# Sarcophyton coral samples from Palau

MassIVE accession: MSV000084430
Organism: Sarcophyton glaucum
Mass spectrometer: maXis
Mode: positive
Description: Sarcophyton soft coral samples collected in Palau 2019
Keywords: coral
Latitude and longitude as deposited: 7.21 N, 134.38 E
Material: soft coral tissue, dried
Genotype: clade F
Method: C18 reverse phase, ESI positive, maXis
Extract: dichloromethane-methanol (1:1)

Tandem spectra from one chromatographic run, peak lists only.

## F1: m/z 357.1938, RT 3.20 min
<peaks>
> 81.0340,2
> 84.9228,2
> 107.0515,2
> 119.0585,2
> 121.0717,3
> 131.0597,2
> 133.0713,2
> 145.0715,2
> 147.0504,2
> 170.0938,2
> 175.0513,2
> 177.0680,2
> 185.1125,1
> 197.1173,2
> 206.9100,2
> 224.9128,2
> 233.1008,2
> 273.1263,1
> 297.1684,2
> 313.1667,2
> 313.2001,2
> 329.1949,2
> 331.0149,2
> 337.1716,2
> 339.1808,6
> 355.1765,14
> 355.2109,7
> 357.1943,100
</peaks>

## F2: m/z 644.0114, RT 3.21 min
<peaks>
> 143.0570,6
> 262.2365,5
> 264.2516,5
> 280.2465,6
> 323.1819,5
> 325.2022,100
> 326.2079,24
> 327.1816,9
> 327.2180,67
> 328.2158,15
> 329.1986,5
> 339.1201,7
> 339.1819,23
> 340.1877,8
> 341.1981,84
> 342.2026,16
> 343.2189,30
> 344.2164,11
> 345.2282,14
> 395.1221,6
> 502.4890,6
> 507.5450,5
> 520.5062,5
> 527.1306,5
> 529.4617,5
> 602.0266,9
> 622.0256,5
> 644.0111,36
</peaks>

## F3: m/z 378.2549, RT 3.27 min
<peaks>
> 97.0685,11
> 119.0553,9
> 123.0856,8
> 135.0518,26
> 149.0691,14
> 151.0485,39
> 151.0856,8
> 152.1162,10
> 163.0510,57
> 164.0562,11
> 165.0662,100
> 166.0689,14
> 177.0686,36
> 189.0688,31
> 191.0856,18
> 203.0871,59
> 205.1029,13
> 217.1028,7
> 245.1363,8
> 273.1705,21
> 283.1528,34
> 284.1594,13
> 301.1670,43
> 333.1951,68
> 334.1989,10
> 339.1838,18
> 340.1865,9
> 376.2757,12
</peaks>

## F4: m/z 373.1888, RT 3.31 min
<peaks>
> 79.0177,8
> 121.0717,8
> 136.0752,6
> 158.0818,8
> 169.0758,11
> 175.0564,6
> 180.0717,6
> 199.0980,6
> 217.0971,6
> 224.9251,6
> 225.1459,7
> 228.8985,6
> 236.9104,8
> 279.1490,7
> 285.1283,6
> 291.1425,7
> 301.1259,6
> 315.1870,7
> 327.1479,6
> 327.1773,9
> 341.1635,15
> 343.1762,6
> 346.2003,5
> 355.1800,8
> 355.9494,10
> 357.1596,5
> 371.1779,18
> 373.1884,100
</peaks>

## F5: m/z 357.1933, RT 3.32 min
<peaks>
> 90.9430,4
> 105.0371,4
> 109.0334,6
> 117.0384,3
> 128.0328,4
> 135.0932,3
> 143.0590,5
> 147.0962,5
> 156.0610,5
> 161.0723,5
> 171.0917,4
> 187.1261,5
> 188.8967,3
> 201.1484,4
> 214.8977,3
> 223.1264,4
> 231.1206,4
> 273.1938,3
> 283.1581,4
> 301.1637,3
> 301.2081,4
> 339.1503,3
> 339.1836,4
> 341.1679,3
> 355.1765,24
> 355.2168,12
> 357.1955,100
</peaks>

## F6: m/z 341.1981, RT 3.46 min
<peaks>
> 93.0357,5
> 95.0526,3
> 105.0368,4
> 107.0540,4
> 108.0554,2
> 109.0325,2
> 109.0700,3
> 119.0552,4
> 121.0707,5
> 131.0578,3
> 133.0726,5
> 135.0524,2
> 135.0869,2
> 139.0864,2
> 143.0545,3
> 145.0747,5
> 147.0902,3
> 148.0945,2
> 149.0682,3
> 159.0913,4
> 161.1094,3
> 163.0883,3
> 163.1226,2
> 173.1069,3
> 205.1374,2
> 339.1478,2
> 339.1808,4
> 341.1973,100
</peaks>

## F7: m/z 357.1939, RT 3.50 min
<peaks>
> 77.0033,3
> 91.0230,4
> 95.0146,4
> 117.0429,3
> 119.0548,4
> 131.0630,3
> 133.0741,3
> 134.9892,3
> 135.0542,3
> 142.0498,3
> 143.0592,5
> 145.0743,7
> 157.0731,3
> 159.0454,3
> 159.0990,4
> 161.0699,3
> 185.1105,3
> 187.1254,4
> 193.0376,4
> 211.1327,3
> 221.1104,3
> 262.1643,5
> 329.1954,3
> 339.1787,6
> 341.1974,4
> 355.1771,22
> 355.2119,7
> 357.1929,100
</peaks>

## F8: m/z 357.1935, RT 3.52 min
<peaks>
> 90.9435,3
> 95.0154,3
> 95.0502,5
> 105.0377,4
> 107.0533,4
> 117.0352,3
> 119.0580,5
> 133.0737,4
> 141.0547,3
> 147.0963,3
> 149.0676,3
> 152.9947,4
> 155.0597,3
> 159.0544,4
> 159.0929,4
> 171.0930,6
> 175.0902,4
> 199.1244,3
> 211.0921,3
> 214.9007,4
> 285.1245,3
> 297.1729,3
> 316.2184,3
> 341.1665,3
> 341.1997,3
> 355.1768,38
> 355.2155,14
> 357.1946,100
</peaks>

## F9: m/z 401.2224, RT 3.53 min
<peaks>
> 109.0694,6
> 113.9308,6
> 115.9276,5
> 116.9381,5
> 119.0545,5
> 133.0750,9
> 137.0670,5
> 139.0841,5
> 143.0595,4
> 145.0771,4
> 147.0904,5
> 159.0900,8
> 171.0920,9
> 187.1262,6
> 195.0910,5
> 197.1080,5
> 204.9964,4
> 250.9270,4
> 273.0314,4
> 325.1684,4
> 339.1816,11
> 340.1845,9
> 341.1984,30
> 343.2124,7
> 355.1758,7
> 375.1657,6
> 399.2072,27
> 401.2225,100
</peaks>

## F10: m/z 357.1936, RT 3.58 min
<peaks>
> 93.0375,2
> 95.0527,3
> 119.0549,3
> 133.0737,3
> 137.0676,2
> 141.0624,3
> 147.0567,3
> 147.0904,5
> 159.0917,4
> 161.0723,4
> 173.1063,3
> 188.0730,3
> 195.0977,3
> 197.0728,2
> 197.1103,5
> 203.0380,3
> 205.0322,2
> 257.0650,3
> 257.1333,3
> 266.1562,2
> 279.1654,3
> 313.1619,4
> 338.1820,3
> 339.1778,6
> 341.1622,4
> 355.1270,2
> 355.1779,22
> 357.1933,100
</peaks>

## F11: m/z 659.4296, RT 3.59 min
<peaks>
> 339.1831,8
> 341.1974,100
> 342.2010,19
> 343.2120,35
> 344.2167,6
> 357.1923,6
</peaks>

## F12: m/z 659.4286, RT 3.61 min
<peaks>
> 325.2044,5
> 339.1832,16
> 341.1981,100
> 342.2001,23
> 343.2137,48
> 344.2151,7
> 357.1941,22
> 358.1977,6
</peaks>

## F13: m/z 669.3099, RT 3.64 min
<peaks>
> 147.9872,1
> 298.8771,1
> 329.0781,1
> 339.1778,2
> 341.1981,14
> 342.2006,2
> 343.1290,5
> 343.2123,1
> 347.0795,1
> 349.1900,1
> 350.1647,1
> 351.1661,1
> 353.1638,3
> 354.1672,1
> 355.1785,9
> 355.2148,6
> 356.1752,1
> 356.2169,1
> 357.1955,5
> 365.0976,3
> 421.1220,1
> 484.1269,1
> 507.2558,12
> 508.2482,2
> 509.2590,1
> 622.0285,5
> 623.0219,1
> 669.3103,100
</peaks>

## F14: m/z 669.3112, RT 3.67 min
<peaks>
> 341.1971,100
> 342.2027,18
> 351.1574,4
> 353.1606,13
> 354.1651,4
> 355.1771,34
> 355.2156,15
> 357.1895,17
> 528.2297,5
> 560.2664,5
> 604.2530,8
> 605.2567,4
> 622.0315,19
> 636.2838,4
> 669.3140,28
</peaks>

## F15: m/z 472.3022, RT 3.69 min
<peaks>
> 249.2029,9
> 307.2504,7
> 308.2523,5
> 337.2618,11
> 343.2107,7
> 392.3067,7
> 408.3001,100
> 409.3008,23
> 410.3074,7
> 457.2801,5
> 472.3011,89
</peaks>

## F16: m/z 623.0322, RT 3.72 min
<peaks>
> 289.9298,4
> 331.9415,9
> 351.9492,6
> 393.9619,18
> 413.9707,11
> 415.9654,9
> 455.9815,14
> 457.9791,4
> 475.9905,19
> 477.9847,28
> 540.0037,84
> 541.0079,10
> 558.0158,25
> 623.0314,100
</peaks>

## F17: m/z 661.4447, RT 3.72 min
<peaks>
> 341.1981,100
> 342.2013,24
> 343.2130,23
> 344.2166,5
</peaks>

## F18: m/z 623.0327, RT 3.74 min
<peaks>
> 269.9215,4
> 289.9288,5
> 331.9415,8
> 351.9503,5
> 393.9624,16
> 413.9701,11
> 415.9649,9
> 455.9826,14
> 457.9810,5
> 475.9890,17
> 477.9839,32
> 540.0040,82
> 541.0063,7
> 558.0131,28
> 623.0311,100
</peaks>

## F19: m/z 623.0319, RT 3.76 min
<peaks>
> 269.9211,4
> 289.9279,6
> 290.9150,4
> 329.9468,4
> 331.9428,9
> 333.9368,4
> 351.9494,7
> 353.9468,4
> 393.9626,20
> 395.9593,4
> 413.9701,11
> 415.9649,12
> 455.9838,18
> 457.9787,6
> 475.9883,19
> 477.9844,27
> 478.9822,4
> 540.0036,84
> 541.0062,10
> 558.0148,26
> 623.0313,100
</peaks>

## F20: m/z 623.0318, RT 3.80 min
<peaks>
> 289.9289,6
> 331.9430,7
> 351.9502,7
> 393.9620,15
> 413.9694,11
> 415.9644,10
> 455.9821,14
> 457.9785,4
> 475.9881,17
> 477.9853,27
> 540.0030,76
> 541.0054,9
> 558.0153,23
> 559.0174,4
> 623.0316,100
</peaks>

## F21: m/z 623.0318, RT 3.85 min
<peaks>
> 269.9211,3
> 289.9293,5
> 329.9484,4
> 331.9422,12
> 351.9491,5
> 353.9467,3
> 393.9638,14
> 395.9580,3
> 413.9696,13
> 415.9659,12
> 455.9819,14
> 457.9794,4
> 475.9883,16
> 477.9854,28
> 540.0035,76
> 541.0063,7
> 558.0160,23
> 623.0312,100
</peaks>

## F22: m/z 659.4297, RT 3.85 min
<peaks>
> 325.2020,6
> 339.1809,7
> 341.1980,100
> 342.2018,18
> 343.2124,20
> 357.1945,4
</peaks>

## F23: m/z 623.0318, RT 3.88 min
<peaks>
> 269.9220,4
> 289.9301,5
> 331.9421,8
> 351.9486,6
> 393.9620,16
> 413.9698,11
> 415.9651,9
> 455.9826,13
> 457.9747,5
> 475.9890,17
> 477.9846,25
> 540.0028,77
> 541.0063,8
> 558.0159,23
> 623.0324,100
</peaks>

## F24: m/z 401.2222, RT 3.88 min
<peaks>
> 105.0372,2
> 107.0552,1
> 109.0358,1
> 121.0750,1
> 147.0907,1
> 159.0912,1
> 161.0735,1
> 175.0891,1
> 175.1306,1
> 183.0940,1
> 189.1074,1
> 197.1118,1
> 213.1439,1
> 339.1802,3
> 341.1967,20
> 342.1992,4
> 343.2124,4
> 357.1660,1
> 399.2069,5
> 401.2215,100
</peaks>

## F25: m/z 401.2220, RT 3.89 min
<peaks>
> 93.0351,2
> 95.0512,1
> 107.0522,2
> 119.0569,2
> 133.0722,1
> 133.9436,1
> 135.0865,1
> 137.0688,1
> 140.9965,2
> 145.0758,3
> 147.0894,3
> 149.0665,2
> 157.0741,1
> 161.1074,1
> 171.0925,2
> 193.1032,1
> 263.1470,4
> 277.0976,1
> 327.1464,2
> 339.1790,5
> 341.1969,28
> 342.1957,3
> 343.2129,5
> 359.1805,1
> 383.2087,1
> 399.1682,1
> 399.2066,11
> 401.2226,100
</peaks>

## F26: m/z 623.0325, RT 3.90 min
<peaks>
> 289.9312,5
> 331.9427,10
> 351.9499,7
> 353.9449,4
> 373.9543,4
> 393.9624,16
> 413.9710,11
> 415.9668,10
> 455.9820,15
> 457.9799,6
> 475.9892,17
> 477.9845,33
> 540.0031,86
> 541.0078,8
> 558.0138,24
> 623.0315,100
</peaks>

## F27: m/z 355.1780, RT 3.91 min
<peaks>
> 81.0335,8
> 90.9431,5
> 93.0354,11
> 129.0399,7
> 131.0580,6
> 135.0893,4
> 137.0687,5
> 145.0372,7
> 145.0743,6
> 147.0525,5
> 154.9807,6
> 157.0772,8
> 159.0571,5
> 175.0501,8
> 188.0744,6
> 201.0673,7
> 213.0670,6
> 225.0625,5
> 237.1261,5
> 257.1342,7
> 285.1342,13
> 311.1469,8
> 320.1932,5
> 325.1215,5
> 325.1654,20
> 339.1829,6
> 353.1639,10
> 355.1775,100
</peaks>

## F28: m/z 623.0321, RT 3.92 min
<peaks>
> 289.9291,5
> 331.9426,8
> 351.9495,5
> 393.9624,15
> 413.9699,11
> 415.9648,9
> 455.9820,13
> 475.9893,15
> 477.9840,26
> 540.0035,73
> 541.0059,9
> 558.0147,23
> 623.0316,100
</peaks>

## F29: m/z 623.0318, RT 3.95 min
<peaks>
> 289.9282,5
> 331.9425,10
> 351.9496,6
> 393.9632,19
> 413.9695,10
> 415.9644,10
> 455.9823,15
> 457.9784,5
> 475.9901,17
> 477.9840,31
> 478.9840,4
> 540.0037,82
> 541.0051,8
> 558.0144,25
> 623.0318,100
</peaks>

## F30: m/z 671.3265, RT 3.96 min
<peaks>
> 263.1104,3
> 339.1821,8
> 340.1859,4
> 341.1977,57
> 342.2018,8
> 343.2136,6
> 344.1405,5
> 353.1598,6
> 355.1792,15
> 357.1939,23
> 358.1949,3
> 509.2695,14
> 510.2734,3
> 671.3257,100
</peaks>

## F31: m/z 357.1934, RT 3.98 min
<peaks>
> 93.0351,7
> 105.0368,12
> 107.0545,13
> 109.0693,6
> 117.0395,5
> 119.0536,5
> 121.0358,7
> 133.0721,5
> 145.0379,5
> 145.0729,11
> 155.0604,5
> 157.0749,5
> 159.0889,8
> 173.1100,5
> 183.0948,12
> 188.8941,5
> 203.0829,5
> 217.1030,5
> 247.1128,19
> 281.1764,6
> 283.1513,5
> 299.1867,6
> 301.2072,5
> 325.1645,11
> 340.1925,5
> 355.1783,15
> 355.2148,11
> 357.1929,100
</peaks>

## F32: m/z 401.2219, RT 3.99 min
<peaks>
> 107.0539,9
> 119.0549,7
> 121.0700,4
> 133.0739,11
> 145.0739,5
> 151.0842,4
> 161.1086,5
> 181.0761,4
> 183.0962,4
> 185.1097,5
> 194.9158,5
> 195.0489,5
> 204.0143,4
> 213.1441,4
> 279.1197,4
> 286.1665,4
> 297.0845,4
> 339.1776,12
> 340.1883,4
> 341.1981,62
> 342.2031,18
> 343.2175,13
> 344.2198,5
> 355.1434,4
> 357.1631,5
> 375.1727,4
> 399.2061,37
> 401.2218,100
</peaks>

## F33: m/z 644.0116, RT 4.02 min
<peaks>
> 264.2547,6
> 265.2519,4
> 325.2020,23
> 327.2183,13
> 339.1839,5
> 341.1985,100
> 342.2025,22
> 343.2097,9
> 344.2160,4
> 502.4887,7
> 518.4849,5
> 520.5027,6
> 644.0087,5
</peaks>

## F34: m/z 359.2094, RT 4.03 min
<peaks>
> 105.0372,9
> 109.0685,11
> 119.0551,10
> 120.9942,13
> 121.0707,6
> 131.0569,13
> 133.0730,7
> 145.0759,9
> 157.0774,9
> 169.0778,8
> 171.0936,8
> 175.0893,7
> 181.0772,13
> 183.0916,10
> 197.1114,7
> 211.1291,9
> 215.1204,17
> 243.1195,7
> 247.1174,16
> 287.1461,7
> 301.2046,8
> 313.1653,100
> 314.1712,13
> 327.1798,56
> 328.1829,10
> 341.1953,10
> 357.1945,70
> 359.2098,95
</peaks>

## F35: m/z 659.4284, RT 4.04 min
<peaks>
> 339.1821,12
> 341.1982,100
> 342.2010,20
> 343.2130,32
> 344.2164,4
</peaks>

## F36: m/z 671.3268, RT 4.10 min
<peaks>
> 149.0322,4
> 187.0860,9
> 215.1610,7
> 257.1384,5
> 257.1744,7
> 325.1688,7
> 339.1832,37
> 340.1913,13
> 341.1968,47
> 342.2015,4
> 343.2164,7
> 353.1581,8
> 355.1785,25
> 355.2136,12
> 356.1833,4
> 357.1929,100
> 358.1993,11
> 359.2045,7
> 509.2725,8
> 671.3276,48
</peaks>

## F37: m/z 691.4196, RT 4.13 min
<peaks>
> 161.0315,7
> 161.0686,12
> 187.0872,8
> 257.1367,5
> 311.1462,5
> 313.1658,9
> 325.1668,10
> 339.1808,8
> 340.1892,14
> 341.1965,10
> 343.2121,5
> 355.1764,12
> 355.2125,5
> 356.1839,5
> 357.1942,100
> 358.1966,20
> 359.2081,25
> 371.1757,5
> 373.1887,11
> 521.2849,12
> 522.2870,5
</peaks>

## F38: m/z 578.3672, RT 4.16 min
<peaks>
> 104.0746,71
> 105.0763,10
> 132.0741,44
> 145.0748,4
> 147.0853,4
> 178.0830,6
> 197.1105,5
> 214.9036,4
> 261.0978,7
> 283.0069,11
> 283.1176,4
> 325.2067,7
> 335.1367,4
> 341.1976,8
> 359.1750,6
> 363.1366,6
> 377.1642,5
> 385.1875,5
> 393.1845,5
> 398.1132,5
> 414.1718,5
> 421.2164,6
> 560.3550,33
> 561.3595,24
> 576.3543,93
> 578.3675,100
</peaks>

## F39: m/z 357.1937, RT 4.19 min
<peaks>
> 95.0510,5
> 105.0368,6
> 145.0744,5
> 149.0328,9
> 159.0909,4
> 161.0320,8
> 161.0704,5
> 187.0877,19
> 243.1185,8
> 257.1369,10
> 297.1699,5
> 311.1494,21
> 313.1649,100
> 314.1665,9
> 325.1653,24
> 326.1672,4
> 327.1816,11
> 339.1753,6
> 355.1788,18
> 357.1945,40
</peaks>

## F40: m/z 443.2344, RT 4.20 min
<peaks>
> 93.0355,5
> 105.0378,6
> 109.0360,4
> 119.0564,7
> 133.0715,5
> 135.0531,8
> 143.0595,5
> 145.0735,6
> 159.0925,5
> 161.1081,4
> 251.1468,14
> 252.1517,6
> 323.1872,33
> 324.1896,5
> 357.1660,6
> 383.2096,100
> 384.2118,24
> 385.2231,5
> 441.2520,6
> 443.2374,54
</peaks>

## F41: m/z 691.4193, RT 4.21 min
<peaks>
> 106.0067,7
> 161.0672,6
> 187.0862,7
> 257.1356,8
> 313.1635,14
> 325.1669,6
> 339.1820,11
> 341.1970,32
> 342.2026,7
> 343.2145,11
> 353.1617,7
> 355.1765,35
> 355.2107,13
> 356.1836,13
> 357.1935,100
> 358.1965,18
> 359.2112,42
> 360.2111,6
> 369.1963,9
> 370.2012,7
> 371.1771,6
> 371.2122,13
> 372.2083,6
> 373.1900,22
> 373.2264,14
> 374.1931,7
> 375.2031,13
> 389.1889,8
</peaks>

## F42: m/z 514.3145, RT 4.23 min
<peaks>
> 216.1629,5
> 275.1088,5
> 356.1387,7
> 390.2907,5
> 392.3066,25
> 393.3089,7
> 408.3036,15
> 409.3067,9
> 450.3129,100
> 451.3169,24
> 452.3197,4
> 478.1610,7
> 499.2963,7
> 514.3138,83
</peaks>

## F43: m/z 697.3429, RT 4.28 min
<peaks>
> 131.0555,1
> 325.2042,1
> 337.1675,1
> 339.1829,6
> 341.1967,5
> 342.2001,1
> 344.2166,1
> 357.1512,3
> 357.1931,1
> 357.6541,2
> 358.2009,1
> 359.1536,1
> 359.2061,3
> 361.2208,2
> 365.0936,1
> 373.1877,1
> 381.1949,1
> 383.1747,1
> 383.2112,4
> 385.2293,1
> 397.1954,1
> 399.2091,2
> 535.2858,11
> 536.2889,3
> 537.3035,1
> 694.4571,1
> 695.3271,6
> 697.3425,100
</peaks>

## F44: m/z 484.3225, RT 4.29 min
<peaks>
> 86.0621,4
> 90.9416,4
> 95.0158,5
> 104.0753,74
> 121.0338,5
> 121.0769,6
> 132.0727,32
> 147.0858,6
> 155.0589,5
> 161.0734,7
> 177.0674,5
> 178.0840,16
> 180.0800,6
> 252.1275,6
> 303.0620,4
> 341.1723,7
> 347.1755,5
> 349.2239,5
> 359.1784,4
> 365.1997,7
> 367.1177,5
> 375.1752,4
> 387.1707,5
> 393.1835,4
> 481.2749,14
> 482.2751,6
> 484.3209,100
</peaks>

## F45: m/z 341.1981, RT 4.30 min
<peaks>
> 84.9926,3
> 91.0211,5
> 93.0356,5
> 97.0321,2
> 98.9417,2
> 105.0372,4
> 107.0530,3
> 119.0535,4
> 121.0351,2
> 121.0724,4
> 129.0403,2
> 131.0556,3
> 133.0724,4
> 143.0594,2
> 145.0749,3
> 147.0924,4
> 152.9950,2
> 157.0747,3
> 159.0901,6
> 169.0774,3
> 173.1082,3
> 177.1389,2
> 180.0715,2
> 181.0828,2
> 227.1181,2
> 227.1580,2
> 339.1813,24
> 341.1981,100
</peaks>

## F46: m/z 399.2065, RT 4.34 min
<peaks>
> 93.0365,5
> 97.0322,4
> 105.0370,8
> 115.9299,8
> 119.0524,6
> 121.0726,9
> 131.0185,4
> 143.0579,6
> 147.0896,6
> 149.0692,5
> 157.0771,5
> 159.0909,7
> 173.0734,5
> 175.0888,5
> 177.0363,4
> 179.0133,7
> 193.0795,4
> 195.0087,4
> 197.0249,6
> 249.0629,4
> 339.1823,42
> 340.1871,9
> 341.1972,46
> 342.1977,9
> 355.1742,5
> 357.1617,4
> 397.2119,5
> 399.2043,100
</peaks>

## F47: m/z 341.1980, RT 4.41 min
<peaks>
> 81.0336,1
> 91.0196,1
> 93.0362,2
> 95.0169,1
> 105.0385,2
> 107.0539,2
> 110.0279,1
> 117.0399,1
> 119.0548,2
> 121.0733,1
> 133.0748,1
> 135.0899,1
> 143.0577,1
> 145.0754,1
> 159.0911,1
> 161.0746,1
> 164.9995,1
> 172.0695,2
> 185.0276,1
> 189.0825,1
> 201.0222,1
> 201.0581,1
> 213.0609,1
> 241.0596,1
> 253.0938,1
> 289.1362,1
> 339.1850,2
> 341.1977,100
</peaks>

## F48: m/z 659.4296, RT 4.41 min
<peaks>
> 339.1819,13
> 341.1979,100
> 342.2008,20
> 343.2137,27
> 345.2290,5
</peaks>

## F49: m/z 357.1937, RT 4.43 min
<peaks>
> 93.0376,10
> 105.0381,11
> 109.0694,13
> 119.0556,18
> 121.0348,10
> 121.0684,10
> 130.9701,11
> 131.0568,15
> 133.0743,9
> 137.0311,9
> 143.0579,13
> 145.0364,11
> 145.0733,17
> 148.9848,8
> 157.0737,12
> 159.0918,8
> 173.0702,27
> 187.0867,8
> 188.0561,7
> 197.1120,12
> 198.1152,7
> 259.1191,8
> 285.1312,16
> 325.1709,16
> 327.1854,18
> 339.1843,12
> 355.1770,81
> 357.1932,100
</peaks>

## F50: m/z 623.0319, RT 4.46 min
<peaks>
> 287.9346,4
> 289.9286,6
> 290.9146,4
> 331.9423,11
> 351.9504,6
> 393.9616,18
> 395.9597,4
> 413.9683,11
> 415.9653,10
> 455.9827,15
> 457.9769,6
> 475.9889,19
> 477.9855,36
> 540.0040,90
> 541.0052,11
> 558.0145,30
> 623.0316,100
</peaks>

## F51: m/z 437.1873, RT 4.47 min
<peaks>
> 84.9243,4
> 95.0508,6
> 107.0529,4
> 121.0343,4
> 121.0715,4
> 128.0767,11
> 134.0678,3
> 143.0584,3
> 150.0504,4
> 169.0771,4
> 172.9296,4
> 179.0470,4
> 180.0746,3
> 188.1076,7
> 247.0543,3
> 271.0730,3
> 280.1759,5
> 303.1072,4
> 321.1277,3
> 341.1684,4
> 357.1577,5
> 361.1483,4
> 395.1613,3
> 395.1992,3
> 399.2194,3
> 435.1327,4
> 435.2404,6
> 437.1872,100
</peaks>
